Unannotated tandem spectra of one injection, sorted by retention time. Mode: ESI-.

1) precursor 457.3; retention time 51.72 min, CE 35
weak: 273.2 343.2 385.3 427.3 440.3. medium: 127.9 311.4 361.3 412.6 413.4 421.3. strong: 411.1. very strong: 439.3.

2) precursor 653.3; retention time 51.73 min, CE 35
weak: 198.9 211.3 294.3 311.3 335.4 372.4 432.4 456.5 498.3 535.2 554.3 561.6 564.2 608.7 610.6 611.3 616.2 624.5. medium: 221.1 251.1 293.2 312.4 473.4 477.7 491.2 493.8 515.9 635.5 636.4 637.2 645.9. strong: 330.4 474.4 492.4 618.2. very strong: 329.4.

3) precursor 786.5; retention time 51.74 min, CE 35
weak: 280.6 281.3 282.3 417.3 419.3 420.3 437.3 438.3. medium: 699.5. very strong: 700.4 701.5.

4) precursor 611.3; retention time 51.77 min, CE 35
weak: 220.8 229.6 315.1 355.3 375.3 400.0 407.2 415.4 447.1 519.4 522.1 531.5 547.8 548.7 566.2 567.4 570.0 580.3 594.1. medium: 191.1 287.0 329.4 367.1 387.4 397.4 483.1 523.7 592.0. strong: 515.3 550.6 551.4 564.7 593.4. very strong: 565.5.

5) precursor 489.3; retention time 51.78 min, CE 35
weak: 170.9 223.0 227.2 247.4 253.4 325.1 371.4 382.2 393.2 399.2 400.1 429.4 445.2 452.1 453.9. medium: 229.2 273.4 311.4 381.2 391.3 443.2. strong: 471.2. very strong: 291.3 309.3 327.4.

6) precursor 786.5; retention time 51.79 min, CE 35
weak: 283.4 415.2 416.3 417.2 420.3 421.1 436.3 699.5 735.6 744.5 769.8. strong: 701.6. very strong: 700.4.

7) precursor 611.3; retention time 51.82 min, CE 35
weak: 174.1 223.3 274.7 278.3 293.4 309.5 325.3 343.1 378.9 382.0 449.3 479.6 515.7 524.5 542.8 549.2 550.5 553.2 566.5 568.1 573.6. medium: 335.5 423.6 425.6 463.4 483.3 500.1 521.1 564.6 571.8 574.6 581.3 592.9. strong: 551.4 593.5. very strong: 565.3.

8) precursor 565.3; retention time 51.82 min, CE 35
weak: 447.3 519.3 521.3 529.1. very strong: 253.1 329.3.

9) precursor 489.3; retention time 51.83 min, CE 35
weak: 201.0 209.1 211.0 225.0 247.2 268.0 273.3 328.3 351.2 399.0 416.9 429.5 442.5 445.5 446.6 454.2 469.3 472.2. medium: 229.2 311.3 381.0 443.3 453.5. strong: 309.2 391.3 471.2. very strong: 291.3 327.2.

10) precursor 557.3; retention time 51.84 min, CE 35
weak: 293.1 300.4 521.2. medium: 465.3 510.2 511.2 539.1. very strong: 329.3.

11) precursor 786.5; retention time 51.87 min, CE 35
weak: 283.3 437.4. medium: 417.3 419.3. very strong: 699.5.

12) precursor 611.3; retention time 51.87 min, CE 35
weak: 201.4 214.9 249.3 299.9 314.2 353.3 357.1 405.2 453.4 457.4 469.2 497.6 505.5 519.1 550.1 561.5 567.6 574.7 592.4 594.4 602.1. medium: 503.2 515.3 551.3 557.2. strong: 593.3. very strong: 565.4.

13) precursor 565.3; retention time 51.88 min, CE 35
weak: 293.4 447.3 483.3 519.4 529.3 547.3. strong: 253.1. very strong: 329.4.

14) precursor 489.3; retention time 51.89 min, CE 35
weak: 170.9 211.1 223.1 235.2 273.3 328.3 373.4 392.3 393.2 430.3 445.3 453.1. medium: 229.2 381.0 391.2 399.1 443.6 458.1. strong: 291.3 309.2 311.3. very strong: 327.3 471.3.

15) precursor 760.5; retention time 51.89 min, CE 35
weak: 391.3 417.2 419.5 437.6 672.0 700.4 724.4 732.8. very strong: 673.5.

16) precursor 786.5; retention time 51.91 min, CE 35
weak: 283.3 417.3 437.4. medium: 419.3. very strong: 699.4.

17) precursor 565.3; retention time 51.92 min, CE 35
weak: 465.4 519.3. strong: 253.1. very strong: 329.3.

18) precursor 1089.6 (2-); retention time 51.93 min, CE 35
weak: 887.4 957.1 979.4 1045.5 1046.2 1058.8. medium: 1052.8 1074.8. very strong: 1067.8.

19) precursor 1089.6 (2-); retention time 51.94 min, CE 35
weak: 887.7 902.6 957.5 958.2 972.4 979.5 994.4 1058.9 1059.6 1075.7. medium: 1045.9 1053.3 1075.0. strong: 1068.6. very strong: 1068.0.

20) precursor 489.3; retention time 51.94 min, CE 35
weak: 293.3 353.3 391.4 445.2. medium: 211.2 311.3 313.3 473.3. very strong: 329.4.

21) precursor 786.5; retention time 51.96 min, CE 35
weak: 283.3 415.3 417.3 435.3. medium: 419.3. very strong: 699.5.

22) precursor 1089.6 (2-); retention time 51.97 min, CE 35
weak: 887.3 957.3 979.2 1058.7. medium: 1045.9 1052.9 1074.8. very strong: 1067.8.

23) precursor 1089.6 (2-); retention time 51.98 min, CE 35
weak: 957.6 1058.9. medium: 1046.1 1053.1 1075.1. very strong: 1068.2.

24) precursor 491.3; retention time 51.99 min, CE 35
weak: 391.3. medium: 211.2 293.3 311.3 473.3. strong: 313.3. very strong: 329.3.

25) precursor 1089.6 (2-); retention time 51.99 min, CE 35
weak: 887.0 957.1 994.2 1058.6 1948.1. medium: 1045.5 1052.6 1068.2 1074.5. very strong: 1067.5.

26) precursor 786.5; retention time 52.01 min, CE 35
weak: 283.4 417.3 418.7 437.3. medium: 419.4. strong: 700.4. very strong: 699.4.

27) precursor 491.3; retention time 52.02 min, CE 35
weak: 445.3. medium: 211.2 293.2 473.4. strong: 311.3 313.4. very strong: 329.3.

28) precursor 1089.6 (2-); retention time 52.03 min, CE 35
weak: 887.2 957.5 979.3 1052.6 1053.2 1058.8. medium: 1045.8 1074.7 1976.2. very strong: 1067.8.

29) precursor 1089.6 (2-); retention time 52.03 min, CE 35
weak: 887.1 957.1 979.2 994.1 1030.7 1058.5 1059.3 1068.3 1988.8. medium: 1045.5 1052.5 1074.5. very strong: 1067.5.

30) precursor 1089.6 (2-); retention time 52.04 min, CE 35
weak: 887.3 957.2 957.9 972.7 979.5 1046.6 1053.8 1059.9. medium: 1045.9 1053.0 1059.1 1075.2. strong: 1068.6. very strong: 1067.9.

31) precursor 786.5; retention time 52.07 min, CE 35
weak: 283.3. medium: 417.3 419.3. strong: 700.4. very strong: 699.4.

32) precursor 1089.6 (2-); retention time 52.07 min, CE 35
weak: 887.1 957.1 979.2 1058.5. medium: 1045.7 1052.7 1074.6. very strong: 1067.6.

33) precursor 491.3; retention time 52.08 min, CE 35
weak: 212.0 456.3 475.3. medium: 211.1 293.3 294.3 312.3 314.2 473.4 474.4. strong: 311.2 313.3 330.4. very strong: 329.3.

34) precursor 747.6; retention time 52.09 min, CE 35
medium: 729.3. very strong: 687.7.

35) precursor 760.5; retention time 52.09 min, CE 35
weak: 255.2 391.3 419.1 742.1. very strong: 673.5.

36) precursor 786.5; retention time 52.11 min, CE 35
weak: 281.3 284.4 415.2 417.2 420.2 437.4. medium: 419.3. strong: 700.5. very strong: 699.5.

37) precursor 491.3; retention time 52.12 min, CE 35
weak: 456.3 474.4. medium: 211.1 293.3 312.4 314.3 473.3. strong: 311.3 313.3 330.4. very strong: 329.3.

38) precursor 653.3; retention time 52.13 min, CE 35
weak: 371.3 413.2 447.2 593.2 599.1 609.5 615.4 616.5 630.7. medium: 229.4 431.2 473.4 535.3 635.3. strong: 491.3. very strong: 329.4.

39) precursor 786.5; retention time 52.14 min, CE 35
weak: 283.4 417.4 418.7 419.5. medium: 420.3 699.4. strong: 701.5. very strong: 700.4.

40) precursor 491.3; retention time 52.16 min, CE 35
weak: 212.2 294.2 391.2 456.2 473.3. medium: 211.2 293.4 312.3 314.4 474.3. strong: 311.3 313.3 330.3. very strong: 329.3.

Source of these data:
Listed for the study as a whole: food metagenome, blank sample
Mass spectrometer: LTQ-FT (Thermo Fisher Scientific)
This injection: food: Bread; organism: food metagenome
Title: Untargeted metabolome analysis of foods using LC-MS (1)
